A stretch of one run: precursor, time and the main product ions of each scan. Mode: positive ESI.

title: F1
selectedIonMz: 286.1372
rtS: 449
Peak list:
(95.0845 20)
(105.0312 18)
(114.0903 31)
(120.0797 56)
(143.0600 50)
(160.0212 32)
(192.0889 70)
(193.0979 48)
(194.0984 19)
(202.0766 27)
(203.0784 16)
(204.0840 19)
(206.1055 21)
(211.1451 22)
(217.1012 33)
(220.0851 15)
(221.0931 57)
(222.0952 20)
(244.1118 68)
(252.1142 15)
(253.1184 17)
(286.1409 100)

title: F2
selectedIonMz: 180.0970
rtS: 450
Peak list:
(95.0487 3)
(103.0531 62)
(104.0561 4)
(105.0428 3)
(118.0643 5)
(119.0728 3)
(120.0798 100)
(121.0635 7)
(121.0833 10)

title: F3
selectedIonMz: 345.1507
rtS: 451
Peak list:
(103.0530 3)
(105.0534 4)
(118.0643 3)
(120.0801 91)
(121.0637 3)
(121.0826 14)
(124.9894 3)
(131.0689 4)
(155.0697 100)
(156.0747 10)
(163.0750 2)
(173.0806 16)
(174.0370 3)
(180.1013 36)
(181.1048 8)
(204.1378 6)
(232.1339 3)
(252.0826 4)
(264.1586 6)
(299.1540 3)
(327.1514 2)

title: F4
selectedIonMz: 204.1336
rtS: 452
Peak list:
(101.0053 11)
(103.0047 20)
(103.0531 34)
(105.0295 10)
(113.0170 17)
(114.0467 12)
(115.0540 16)
(117.0559 16)
(118.0633 13)
(120.0806 100)
(124.9892 19)
(128.0628 12)
(147.0235 10)
(149.0056 19)
(149.0416 14)
(155.0595 41)
(157.0089 11)
(165.0695 10)
(178.0753 17)
(189.0707 27)
(191.0830 14)
(202.0751 47)

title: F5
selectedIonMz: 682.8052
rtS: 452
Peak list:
(102.0662 30)
(117.0902 13)
(124.0798 35)
(131.0695 7)
(133.0853 100)
(144.0761 19)
(146.0933 33)
(155.0979 27)
(166.0898 15)
(168.1065 18)
(177.1119 64)
(178.1161 6)
(188.1035 14)
(190.1196 9)
(199.1254 15)
(210.1162 11)
(221.1387 28)
(243.1511 18)
(254.1435 7)
(265.1648 16)
(309.1909 7)
(367.1359 8)

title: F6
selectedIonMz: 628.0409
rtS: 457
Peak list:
(102.0663 49)
(117.0902 11)
(124.0796 70)
(133.0853 100)
(134.0892 7)
(144.0762 19)
(146.0934 33)
(155.0984 32)
(166.0896 24)
(168.1071 23)
(177.1121 75)
(188.1032 21)
(190.1196 16)
(199.1251 21)
(210.1169 11)
(221.1385 28)
(232.1298 10)
(243.1515 13)
(265.1646 17)
(280.0466 10)
(282.1124 6)
(367.1355 21)

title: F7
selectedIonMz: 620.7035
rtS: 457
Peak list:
(102.0663 45)
(117.0907 11)
(124.0798 65)
(131.0699 7)
(133.0853 100)
(144.0762 14)
(146.0931 40)
(155.0981 33)
(166.0896 15)
(168.1067 21)
(177.1122 62)
(188.1027 11)
(190.1192 13)
(199.1253 24)
(210.1166 10)
(212.1326 5)
(221.1384 25)
(232.1298 10)
(243.1493 13)
(254.1417 8)
(265.1647 14)
(309.1913 6)

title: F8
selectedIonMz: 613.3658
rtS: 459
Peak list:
(102.0663 33)
(117.0903 9)
(124.0798 47)
(131.0694 7)
(133.0852 100)
(134.0886 6)
(144.0764 14)
(146.0928 41)
(155.0988 27)
(166.0892 21)
(168.1071 15)
(177.1118 61)
(188.1024 20)
(190.1198 8)
(193.1110 6)
(199.1248 21)
(210.1157 12)
(221.1381 20)
(232.1290 11)
(243.1505 11)
(254.1430 11)
(265.1636 10)

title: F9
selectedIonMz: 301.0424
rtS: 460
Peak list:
(103.0530 17)
(105.0327 8)
(135.0257 100)
(136.0279 12)
(137.0414 9)
(144.0424 6)
(154.0642 34)
(170.0574 7)
(172.0216 15)
(172.0753 11)
(182.0609 9)
(198.0559 19)
(210.0908 28)
(212.0401 7)
(221.0728 9)
(227.1184 7)
(240.0350 72)
(241.0378 15)
(253.0432 82)
(254.0475 14)
(254.0807 9)
(301.0459 10)

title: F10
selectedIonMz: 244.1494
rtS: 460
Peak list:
(115.0537 26)
(115.0750 6)
(116.9820 7)
(120.0798 9)
(128.0697 26)
(141.0685 56)
(141.9940 28)
(142.0849 10)
(143.0697 13)
(143.9931 6)
(153.0584 8)
(154.0660 6)
(157.0847 7)
(160.0951 7)
(167.0731 31)
(168.0806 100)
(169.0840 14)
(170.1180 7)
(198.0561 14)
(200.0573 14)
(202.0763 8)
(228.0508 7)

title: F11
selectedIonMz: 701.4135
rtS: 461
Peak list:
(102.0663 36)
(117.0906 10)
(124.0798 42)
(131.0693 6)
(133.0852 100)
(134.0887 6)
(144.0765 12)
(146.0928 33)
(155.0989 26)
(166.0903 15)
(168.1070 17)
(177.1122 60)
(188.1030 16)
(190.1196 13)
(199.1244 19)
(210.1158 11)
(221.1387 32)
(232.1291 7)
(243.1505 9)
(254.1425 8)
(265.1649 19)
(319.0563 7)

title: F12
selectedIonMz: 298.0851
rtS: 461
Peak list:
(103.0530 8)
(105.0326 9)
(115.0532 5)
(118.0643 12)
(120.0796 5)
(135.0258 100)
(136.0281 8)
(137.0407 11)
(154.0646 31)
(172.0221 9)
(172.0755 6)
(198.0551 9)
(210.0909 14)
(220.0888 7)
(221.0702 5)
(240.0347 55)
(241.0384 5)
(252.0812 6)
(253.0429 58)
(254.0481 9)
(254.0804 11)
(255.0364 5)

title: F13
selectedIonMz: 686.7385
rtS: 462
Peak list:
(102.0661 30)
(117.0910 17)
(124.0799 57)
(133.0851 100)
(144.0761 21)
(146.0928 43)
(155.0979 26)
(166.0898 20)
(168.1066 27)
(177.1123 70)
(188.1024 23)
(190.1198 19)
(199.1249 19)
(210.1168 16)
(212.1320 8)
(221.1386 34)
(232.1296 14)
(243.1504 16)
(254.1417 10)
(265.1343 23)
(265.1639 15)
(367.1375 9)

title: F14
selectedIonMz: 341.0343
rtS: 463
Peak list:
(104.0491 10)
(115.0530 12)
(117.0688 9)
(118.0647 18)
(121.0100 33)
(134.9546 9)
(142.0646 6)
(155.0698 6)
(173.0708 10)
(174.0384 6)
(174.0779 28)
(202.0772 10)
(203.0842 19)
(205.0988 8)
(220.1120 89)
(221.1150 11)
(231.0819 8)
(248.1069 100)
(249.1102 15)
(265.1340 65)
(266.1367 11)
(298.0858 6)

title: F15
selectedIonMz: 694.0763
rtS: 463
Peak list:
(102.0662 63)
(113.0584 8)
(115.0747 8)
(117.0900 11)
(124.0796 54)
(131.0691 9)
(133.0852 100)
(144.0758 36)
(146.0932 26)
(149.0841 6)
(155.0983 11)
(166.0900 27)
(168.1068 12)
(175.0949 11)
(177.1117 46)
(188.1008 8)
(190.1209 6)
(210.1176 8)
(221.1373 14)
(232.1297 11)
(248.1036 8)
(265.1336 20)

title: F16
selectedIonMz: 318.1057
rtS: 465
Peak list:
(105.0327 5)
(144.0425 5)
(172.0209 10)
(202.0772 12)
(203.0852 47)
(204.0878 7)
(227.0737 7)
(228.0808 47)
(229.0640 6)
(229.0853 15)
(230.0961 33)
(240.0349 91)
(241.0378 15)
(253.0426 100)
(254.0483 17)
(256.0746 6)
(274.0862 29)
(275.0909 5)
(292.0974 7)
(301.0471 62)
(302.0499 12)
(318.1105 9)

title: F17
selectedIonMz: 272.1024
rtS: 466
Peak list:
(105.0699 11)
(124.0738 9)
(129.0684 17)
(130.0673 12)
(144.0466 8)
(158.0581 8)
(161.9523 8)
(163.1239 9)
(167.0701 9)
(169.0826 10)
(169.1370 9)
(170.1545 8)
(178.0750 8)
(197.1294 9)
(202.0780 16)
(203.0849 62)
(204.0914 8)
(228.0845 16)
(230.0966 100)
(231.0999 9)
(253.0961 9)
(258.0876 8)

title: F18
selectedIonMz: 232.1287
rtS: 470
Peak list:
(103.0528 62)
(104.0478 26)
(105.0333 60)
(105.0699 24)
(115.0526 26)
(116.0495 24)
(116.9665 34)
(120.0793 23)
(129.0539 26)
(130.0653 88)
(144.0426 34)
(156.0793 46)
(158.0600 43)
(168.0807 32)
(170.0963 68)
(191.0848 23)
(192.0884 40)
(197.0235 23)
(202.0757 100)
(203.0846 66)
(229.0769 45)
(230.1087 33)

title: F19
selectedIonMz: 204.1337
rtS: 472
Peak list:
(97.9672 62)
(103.0053 30)
(103.0531 32)
(114.0468 25)
(114.9670 23)
(115.0541 47)
(116.0264 27)
(120.0795 44)
(127.0538 50)
(128.0624 37)
(128.1061 32)
(129.0689 57)
(131.0496 26)
(137.0115 31)
(151.0836 40)
(155.0600 58)
(156.9734 23)
(178.0802 55)
(189.0700 36)
(190.0794 30)
(200.0617 40)
(202.0779 100)

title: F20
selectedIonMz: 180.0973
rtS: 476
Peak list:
(95.0472 2)
(97.9670 2)
(101.0020 5)
(102.0455 3)
(103.0531 100)
(104.0563 10)
(105.0427 12)
(115.0528 4)
(119.0713 2)
(120.0804 90)
(121.0646 6)
(121.0833 7)
(165.0698 11)
(166.0765 3)
(178.0778 4)

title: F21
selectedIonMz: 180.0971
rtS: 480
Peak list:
(97.9663 14)
(101.0009 17)
(102.9981 4)
(103.0529 100)
(104.0563 7)
(112.0612 6)
(113.9621 10)
(115.0550 5)
(116.9452 4)
(120.0802 40)
(121.0263 25)
(121.0378 16)
(121.0627 5)
(125.0474 4)
(127.0526 5)
(129.0704 7)
(134.9585 6)
(141.0697 5)
(149.0228 32)
(165.0698 32)
(166.0764 21)
(178.0781 15)

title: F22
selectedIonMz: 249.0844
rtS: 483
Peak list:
(98.0597 15)
(103.0532 33)
(105.0331 38)
(120.0810 100)
(121.0772 19)
(132.0999 16)
(133.0097 60)
(134.9778 22)
(135.0262 29)
(144.0804 16)
(153.8946 22)
(154.0733 20)
(165.0692 22)
(178.0761 68)
(179.0851 18)
(189.0686 18)
(191.0883 17)
(192.0939 20)
(207.0806 26)
(208.0856 21)
(230.0640 32)
(231.0633 16)

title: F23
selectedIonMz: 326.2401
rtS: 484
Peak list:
(104.0486 29)
(115.0529 38)
(116.9666 23)
(117.0687 37)
(120.0797 31)
(129.1060 21)
(130.0636 19)
(134.9786 48)
(149.0213 25)
(152.9461 100)
(168.9162 29)
(183.0088 19)
(208.0365 21)
(208.1130 30)
(214.1096 58)
(221.0538 19)
(222.0932 19)
(245.0785 50)
(245.1102 20)
(267.2624 20)
(279.1485 25)
(282.1285 32)

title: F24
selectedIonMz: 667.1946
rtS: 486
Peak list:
(99.0793 5)
(102.0662 62)
(111.0715 4)
(113.0587 6)
(117.0904 15)
(124.0796 63)
(131.0693 6)
(133.0852 100)
(134.0883 5)
(144.0763 18)
(146.0929 26)
(155.0988 15)
(159.1010 4)
(166.0905 12)
(168.1070 9)
(177.1123 35)
(188.1021 7)
(199.1258 5)
(210.1169 7)
(221.1387 9)
(232.1308 4)
(254.1421 4)

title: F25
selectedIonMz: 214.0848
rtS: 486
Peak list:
(97.0388 15)
(97.0982 27)
(98.0595 100)
(99.0619 16)
(103.0210 61)
(110.0595 15)
(114.0895 38)
(117.0696 19)
(120.0809 96)
(121.0633 16)
(128.0597 40)
(138.0895 34)
(138.1270 31)
(142.0659 25)
(143.0838 17)
(151.1217 15)
(154.0728 70)
(166.0882 20)
(169.0833 25)
(191.0865 20)
(198.2212 54)
(211.1498 18)

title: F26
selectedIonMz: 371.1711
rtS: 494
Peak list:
(103.0528 15)
(106.0644 30)
(115.0537 22)
(117.0567 11)
(118.0638 9)
(120.0801 19)
(130.0653 26)
(145.0753 22)
(189.0650 16)
(191.0854 16)
(193.1007 23)
(206.0965 12)
(208.1117 100)
(209.1155 20)
(210.1270 35)
(220.1113 15)
(235.1223 9)
(252.1017 22)
(253.1043 10)
(266.1184 16)
(325.1698 15)
(327.1836 9)

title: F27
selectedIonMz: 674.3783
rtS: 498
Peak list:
(99.0790 11)
(102.0663 51)
(113.0590 6)
(115.0738 7)
(117.0899 14)
(124.0797 55)
(133.0852 100)
(144.0763 27)
(146.0934 27)
(155.0990 14)
(166.0898 20)
(168.1067 11)
(175.0963 4)
(177.1116 40)
(188.1032 13)
(190.1199 5)
(199.1243 6)
(210.1159 7)
(221.1387 8)
(232.1285 5)
(254.1413 5)
(674.3849 4)

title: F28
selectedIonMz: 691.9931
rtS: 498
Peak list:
(99.0796 8)
(102.0663 50)
(117.0900 18)
(124.0798 50)
(131.0704 6)
(133.0853 100)
(134.0885 6)
(144.0766 24)
(146.0931 27)
(155.0989 13)
(166.0898 22)
(168.1075 9)
(177.1121 35)
(178.1097 5)
(188.1029 16)
(190.1199 6)
(199.1245 7)
(210.1165 10)
(221.1388 8)
(254.1419 5)
(326.2433 7)
(691.9930 6)

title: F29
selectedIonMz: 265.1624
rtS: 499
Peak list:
(97.9679 12)
(103.0536 100)
(104.0563 23)
(105.0339 19)
(115.0524 23)
(118.0640 14)
(120.0805 62)
(121.0657 12)
(139.0531 12)
(144.0675 14)
(145.0744 13)
(152.0709 23)
(178.1004 12)
(183.1056 19)
(191.0860 58)
(192.0920 22)
(193.0959 12)
(203.0869 16)
(219.0781 11)
(220.0869 44)
(234.0922 12)
(244.0774 15)

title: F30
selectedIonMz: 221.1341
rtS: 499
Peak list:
(98.9868 10)
(103.0527 12)
(107.0480 9)
(118.0634 12)
(119.0476 16)
(120.0798 24)
(121.0289 15)
(122.0815 13)
(131.0482 9)
(134.9552 28)
(142.0432 11)
(146.0691 9)
(149.0227 45)
(163.1448 9)
(167.0846 13)
(172.0760 12)
(189.0697 51)
(190.0772 34)
(191.0855 100)
(192.0913 60)
(193.0979 18)
(206.0836 11)

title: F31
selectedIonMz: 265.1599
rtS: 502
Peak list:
(97.9682 34)
(103.0538 75)
(104.0490 57)
(115.0532 29)
(118.0634 54)
(120.0804 76)
(142.1561 32)
(144.0678 29)
(149.1313 30)
(156.0443 30)
(178.0780 34)
(179.0853 32)
(191.0849 95)
(192.0916 43)
(202.0761 28)
(206.0966 100)
(217.0886 40)
(218.0935 39)
(234.0921 61)
(235.0971 40)
(246.0907 48)
(263.1181 35)

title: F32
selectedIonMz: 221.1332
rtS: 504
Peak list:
(103.0516 11)
(114.9479 7)
(115.0537 16)
(117.0698 44)
(120.0790 23)
(121.0249 10)
(121.0629 9)
(129.0622 7)
(130.0648 12)
(131.0476 13)
(134.9565 21)
(136.0616 8)
(142.0411 12)
(145.0655 9)
(146.0596 8)
(149.0224 21)
(172.0742 16)
(189.0697 19)
(190.0754 13)
(191.0871 100)
(192.0920 54)
(196.1071 8)

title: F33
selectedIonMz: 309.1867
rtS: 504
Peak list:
(103.0543 65)
(104.0505 41)
(105.0679 38)
(118.0642 33)
(120.0472 42)
(120.0799 46)
(130.0663 30)
(134.9528 28)
(135.0226 26)
(136.9737 67)
(144.0789 100)
(147.0836 28)
(152.9437 54)
(170.9550 47)
(172.0775 37)
(173.0850 25)
(181.0981 26)
(204.0517 25)
(218.0957 46)
(224.1074 25)
(275.0675 28)
(307.2070 26)

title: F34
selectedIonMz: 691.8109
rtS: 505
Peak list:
(99.0793 8)
(102.0663 53)
(113.0590 7)
(115.0743 7)
(117.0901 18)
(124.0799 63)
(131.0693 10)
(133.0854 100)
(134.0878 7)
(144.0766 25)
(146.0933 32)
(155.0983 23)
(166.0896 22)
(168.1075 10)
(175.0961 6)
(177.1123 45)
(188.1028 11)
(190.1196 8)
(199.1248 5)
(210.1158 11)
(221.1386 10)
(232.1297 7)

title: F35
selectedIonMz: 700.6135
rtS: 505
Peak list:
(99.0795 12)
(102.0663 56)
(113.0589 6)
(115.0747 5)
(117.0902 17)
(124.0798 48)
(131.0697 8)
(133.0853 100)
(144.0762 21)
(146.0934 30)
(155.0983 13)
(157.1214 5)
(166.0900 20)
(168.1065 12)
(177.1122 44)
(178.1111 5)
(188.1034 14)
(190.1202 6)
(199.1240 6)
(210.1164 7)
(221.1389 8)
(232.1281 6)

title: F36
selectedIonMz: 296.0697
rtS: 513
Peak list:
(116.0484 13)
(121.0094 2)
(133.0099 69)
(134.0163 10)
(135.0061 3)
(135.0257 7)
(161.0053 5)
(172.0215 2)
(250.0685 3)
(278.0633 100)
(279.0666 18)
(280.0626 4)
(296.0740 28)

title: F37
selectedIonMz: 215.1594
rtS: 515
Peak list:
(95.0853 27)
(98.0591 10)
(103.0533 8)
(104.0482 6)
(105.0681 8)
(115.0542 39)
(117.0685 100)
(119.0853 5)
(128.0600 9)
(129.0695 17)
(130.0644 5)
(143.0847 7)
(144.0794 35)
(145.0852 8)
(146.0966 5)
(155.0873 5)
(165.0697 6)
(168.0802 5)
(172.1105 17)
(190.0742 4)
(191.0852 24)
(192.0960 6)

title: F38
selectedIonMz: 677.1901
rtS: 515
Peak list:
(99.0792 8)
(102.0663 60)
(113.0589 4)
(115.0741 7)
(117.0903 13)
(124.0799 53)
(131.0692 7)
(133.0853 100)
(134.0891 8)
(144.0764 20)
(146.0935 31)
(155.0982 15)
(157.1219 7)
(166.0897 18)
(168.1077 11)
(177.1124 41)
(188.1029 12)
(190.1196 8)
(199.1250 6)
(210.1167 11)
(221.1385 10)
(232.1295 8)

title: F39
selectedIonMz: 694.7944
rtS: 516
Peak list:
(99.0789 7)
(102.0663 50)
(113.0591 6)
(115.0750 9)
(117.0903 18)
(124.0796 56)
(131.0694 7)
(133.0853 100)
(134.0888 6)
(144.0757 27)
(146.0936 25)
(155.0987 15)
(157.1222 6)
(166.0897 21)
(168.1062 11)
(177.1121 38)
(188.1029 16)
(199.1258 6)
(210.1159 7)
(221.1382 12)
(232.1289 8)
(254.1430 5)

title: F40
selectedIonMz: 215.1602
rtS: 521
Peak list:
(98.0597 14)
(101.0131 9)
(105.0314 10)
(114.0026 8)
(115.0539 100)
(116.0594 8)
(119.0240 9)
(120.0778 8)
(129.0703 9)
(143.0489 9)
(144.0521 9)
(165.0711 7)
(178.0764 10)
(189.0702 8)
(190.0776 14)
(191.0853 56)
(192.0938 12)
(193.1017 9)
(202.0779 27)
(203.0842 12)
(204.0906 7)
(205.0972 6)

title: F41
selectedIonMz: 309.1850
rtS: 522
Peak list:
(103.0520 20)
(115.0537 100)
(116.0581 10)
(117.0677 14)
(129.0705 15)
(142.0638 50)
(143.0491 21)
(143.0683 16)
(158.0869 10)
(178.0794 14)
(181.0758 11)
(190.0886 14)
(191.0865 24)
(193.1007 31)
(202.0778 16)
(203.0839 20)
(204.0912 20)
(205.1011 12)
(221.0976 9)
(244.0969 14)
(259.1236 79)
(260.1259 70)

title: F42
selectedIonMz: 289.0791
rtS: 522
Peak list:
(103.0520 17)
(105.0336 47)
(115.0534 100)
(116.0566 94)
(119.0489 20)
(143.0497 40)
(144.0530 73)
(169.0954 17)
(191.0833 36)
(193.0991 24)
(194.1044 51)
(203.0807 28)
(204.0900 43)
(205.0965 25)
(206.1030 32)
(222.1009 51)
(243.1029 18)
(244.1088 28)
(259.1235 30)
(260.1242 16)
(269.0782 17)
(286.2495 45)

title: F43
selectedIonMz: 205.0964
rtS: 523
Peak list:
(103.0541 3)
(105.0422 3)
(115.0531 9)
(126.0461 7)
(127.0535 48)
(128.0609 36)
(129.0660 3)
(145.0640 7)
(155.0598 68)
(156.0621 5)
(165.0692 18)
(176.0620 5)
(177.0702 3)
(178.0777 30)
(179.0828 6)
(189.0701 48)
(190.0769 60)
(191.0802 12)
(201.0692 3)
(202.0775 73)
(203.0849 100)
(205.1003 80)

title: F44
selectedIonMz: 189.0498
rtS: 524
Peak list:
(115.0535 100)
(116.0561 10)
(165.0692 3)
(178.0784 13)

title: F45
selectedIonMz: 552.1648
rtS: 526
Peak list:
(102.0664 16)
(117.0901 3)
(124.0799 15)
(133.0852 24)
(144.0765 4)
(146.0933 8)
(155.0984 6)
(166.0900 3)
(168.1066 3)
(177.1119 13)
(188.1034 3)
(199.1247 3)
(221.1380 3)
(289.0835 100)
(290.0865 16)
(307.0934 3)

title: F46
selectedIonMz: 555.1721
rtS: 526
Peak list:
(99.0794 4)
(102.0662 44)
(111.0720 3)
(115.0745 3)
(117.0903 6)
(124.0801 34)
(131.0698 4)
(133.0853 63)
(134.0886 4)
(144.0764 8)
(146.0928 17)
(155.0983 8)
(157.1219 3)
(166.0895 8)
(168.1071 5)
(177.1118 23)
(188.1033 5)
(199.1239 3)
(210.1152 3)
(221.1388 4)
(289.0835 100)
(290.0869 17)

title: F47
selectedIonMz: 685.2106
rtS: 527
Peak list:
(99.0791 16)
(102.0662 35)
(117.0903 21)
(124.0798 49)
(131.0694 7)
(133.0853 100)
(134.0878 6)
(144.0759 18)
(146.0928 29)
(155.0986 20)
(157.1218 11)
(166.0901 18)
(168.1068 17)
(177.1119 49)
(188.1023 14)
(190.1200 7)
(199.1244 13)
(210.1158 12)
(221.1385 18)
(232.1291 9)
(254.1428 7)
(265.1648 8)

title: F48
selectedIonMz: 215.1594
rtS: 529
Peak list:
(101.0143 16)
(115.0532 100)
(116.0598 20)
(116.9674 12)
(117.0681 16)
(120.0787 14)
(127.0843 13)
(129.0706 21)
(142.0408 14)
(143.0491 14)
(144.0827 14)
(149.0408 14)
(154.0736 15)
(155.0154 15)
(155.0564 23)
(165.0676 21)
(191.0844 52)
(192.0915 24)
(202.0795 18)
(202.1040 14)
(203.0863 15)
(205.0983 14)

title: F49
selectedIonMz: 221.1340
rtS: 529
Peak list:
(104.0478 8)
(105.0322 10)
(105.0665 6)
(113.9625 16)
(115.0533 52)
(116.0563 21)
(117.0710 6)
(133.0768 6)
(134.9563 6)
(165.0698 10)
(178.0779 19)
(179.0831 6)
(189.0707 17)
(190.0783 16)
(191.0850 100)
(192.0934 30)
(193.0972 6)
(202.0775 16)
(203.0858 12)
(204.0912 9)
(206.1052 8)
(219.0827 6)

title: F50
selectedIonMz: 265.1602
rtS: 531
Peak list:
(105.0329 18)
(115.0534 100)
(116.0568 7)
(120.0806 15)
(143.0491 20)
(165.0705 4)
(178.0771 17)
(179.0810 4)
(189.0715 4)
(190.0790 4)
(191.0859 10)
(192.0934 6)
(193.1006 16)
(202.0772 22)
(203.0842 17)
(204.0903 8)
(205.0996 10)
(217.0878 7)
(218.0930 6)
(220.0888 5)
(221.0960 8)
(246.0915 16)

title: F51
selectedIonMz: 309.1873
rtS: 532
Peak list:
(105.0314 26)
(107.0590 12)
(114.9963 12)
(115.0522 18)
(128.9821 10)
(136.9730 49)
(152.9442 14)
(154.9839 16)
(167.0600 39)
(168.9438 12)
(170.9558 11)
(178.0760 13)
(180.0809 18)
(181.0873 11)
(183.0521 10)
(183.1023 36)
(202.0773 12)
(214.0699 10)
(259.1243 10)
(266.1907 100)
(267.1942 22)
(278.0569 10)

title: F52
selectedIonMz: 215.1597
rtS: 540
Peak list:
(98.0589 25)
(114.0913 10)
(115.0536 31)
(118.0717 11)
(128.0608 27)
(130.0090 14)
(131.0856 10)
(142.0401 14)
(143.0800 10)
(154.0707 12)
(155.0582 11)
(165.0663 20)
(167.0683 10)
(189.0753 18)
(190.0777 17)
(191.0857 100)
(192.0925 29)
(202.0777 12)
(203.0837 13)
(204.0905 13)
(211.1441 10)
(212.1447 12)

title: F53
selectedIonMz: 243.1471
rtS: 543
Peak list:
(96.0199 27)
(98.0585 34)
(98.9740 28)
(103.0532 25)
(104.0548 16)
(105.0330 23)
(105.0693 24)
(107.0839 100)
(110.9741 29)
(115.0528 22)
(119.0598 19)
(119.0852 41)
(120.0799 35)
(123.0384 18)
(125.0203 17)
(130.0648 16)
(133.0387 16)
(135.0799 47)
(137.0703 18)
(154.0725 43)
(191.0353 18)
(241.1079 16)

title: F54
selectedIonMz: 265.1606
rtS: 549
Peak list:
(95.0863 10)
(97.9678 31)
(105.0310 17)
(107.0849 10)
(110.9754 11)
(115.0530 100)
(116.0569 19)
(117.0692 31)
(120.0807 47)
(121.0834 13)
(144.0532 15)
(152.0680 21)
(178.0774 14)
(191.0833 18)
(192.0910 55)
(193.1027 17)
(202.0795 14)
(203.0848 26)
(204.0897 20)
(205.0965 11)
(220.0885 33)
(220.1092 14)

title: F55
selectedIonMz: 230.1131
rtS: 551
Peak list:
(95.0841 66)
(98.9597 23)
(107.0840 29)
(113.9623 36)
(115.0533 52)
(117.9356 21)
(120.0801 41)
(121.9910 21)
(124.9640 22)
(125.0709 47)
(128.0533 22)
(130.0669 31)
(131.0882 22)
(141.0674 22)
(181.0955 26)
(182.1036 27)
(191.0845 44)
(202.0782 100)
(203.0849 89)
(204.0911 23)
(212.0888 21)
(217.0020 25)

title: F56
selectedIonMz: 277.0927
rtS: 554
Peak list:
(105.0328 6)
(107.0083 2)
(115.0537 6)
(116.0485 5)
(142.0413 7)
(143.0595 68)
(144.0620 8)
(178.0776 4)
(189.0691 3)
(190.0776 8)
(191.0855 56)
(192.0930 100)
(193.0972 6)
(202.0774 20)
(203.0857 28)
(204.0927 13)
(205.1011 14)
(206.1006 4)
(219.0805 11)
(220.0883 98)
(221.0912 6)
(235.1117 10)

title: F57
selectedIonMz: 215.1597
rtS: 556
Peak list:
(98.0590 17)
(98.0966 19)
(100.0221 18)
(103.0543 25)
(107.0837 16)
(114.0902 16)
(115.0535 28)
(115.0948 16)
(120.0807 15)
(121.1033 19)
(128.0611 14)
(134.9584 26)
(142.0388 16)
(144.0810 14)
(154.0776 26)
(155.0600 15)
(168.0819 21)
(189.0700 53)
(190.0766 16)
(191.0855 100)
(192.0956 22)
(200.0699 16)

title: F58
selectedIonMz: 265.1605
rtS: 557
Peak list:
(100.9900 17)
(105.0324 21)
(106.0648 25)
(109.0762 16)
(109.0986 24)
(115.0537 100)
(120.0802 76)
(131.0476 20)
(142.0377 17)
(152.0676 31)
(157.0741 28)
(168.0790 18)
(178.0782 24)
(191.0857 60)
(192.0919 55)
(193.1001 35)
(202.0768 20)
(203.0844 61)
(204.0906 18)
(205.1009 27)
(220.0889 40)
(262.2589 17)

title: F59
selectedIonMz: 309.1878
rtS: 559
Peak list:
(95.0839 4)
(97.1007 5)
(103.0504 4)
(106.9980 4)
(109.1013 4)
(115.0378 7)
(115.0534 7)
(119.0001 8)
(120.0779 5)
(128.0599 4)
(135.0328 5)
(136.9725 17)
(152.9466 5)
(152.9657 4)
(161.9454 4)
(207.0772 4)
(237.2184 4)
(252.0564 4)
(294.2782 100)
(295.2823 11)
(305.1566 5)
(307.0868 6)

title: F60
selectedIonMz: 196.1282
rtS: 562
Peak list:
(98.0586 100)
(100.0743 22)
(104.9989 25)
(106.0625 27)
(106.9906 17)
(107.0119 30)
(107.0473 34)
(113.9403 19)
(115.0556 21)
(116.9755 21)
(118.0613 20)
(122.0807 29)
(123.0029 22)
(124.1096 51)
(135.0438 85)
(154.0726 79)
(159.1222 18)
(165.0715 21)
(169.1305 47)
(183.0965 17)
(191.0884 20)
(193.0951 33)

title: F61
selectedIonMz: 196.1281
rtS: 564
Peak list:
(98.0594 100)
(100.0742 21)
(107.0104 21)
(107.0493 30)
(115.0538 12)
(116.9786 24)
(121.0755 15)
(122.0585 13)
(122.0935 11)
(124.1099 42)
(135.0441 41)
(150.1126 11)
(151.0884 15)
(152.1072 18)
(153.0642 25)
(154.0721 20)
(155.0754 25)
(159.0076 12)
(166.0728 11)
(169.1332 29)
(169.9423 13)
(192.0896 11)

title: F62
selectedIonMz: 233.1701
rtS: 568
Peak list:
(103.0528 3)
(105.0331 3)
(115.0536 11)
(148.0345 4)
(153.0260 3)
(165.0693 4)
(178.0760 3)
(181.0981 4)
(189.0696 4)
(190.0776 4)
(191.0855 14)
(192.0904 4)
(193.1009 3)
(201.0697 4)
(202.0777 100)
(203.0845 48)
(204.0900 17)
(205.1009 7)
(206.1029 4)
(219.0794 5)
(220.0897 3)
(231.0813 22)

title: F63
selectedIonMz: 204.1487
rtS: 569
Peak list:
(103.0540 5)
(120.0789 6)
(126.0504 3)
(128.0608 11)
(132.0805 4)
(135.0911 3)
(142.0386 4)
(148.0330 3)
(152.0542 3)
(153.0700 3)
(155.0595 19)
(156.0642 4)
(165.0700 5)
(173.0838 7)
(176.0615 5)
(178.0773 3)
(189.0694 18)
(190.0763 10)
(200.0613 6)
(201.0697 6)
(202.0774 100)
(202.1225 6)

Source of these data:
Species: Photorhabdus or Xenorhabdus
MS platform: impact
Preparation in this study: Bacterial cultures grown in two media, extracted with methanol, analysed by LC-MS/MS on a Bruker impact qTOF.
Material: bacterial culture extract
Extract: methanol
Method: Bruker impact qTOF LC-MS/MS
Project: PhotoXeno Thai screen
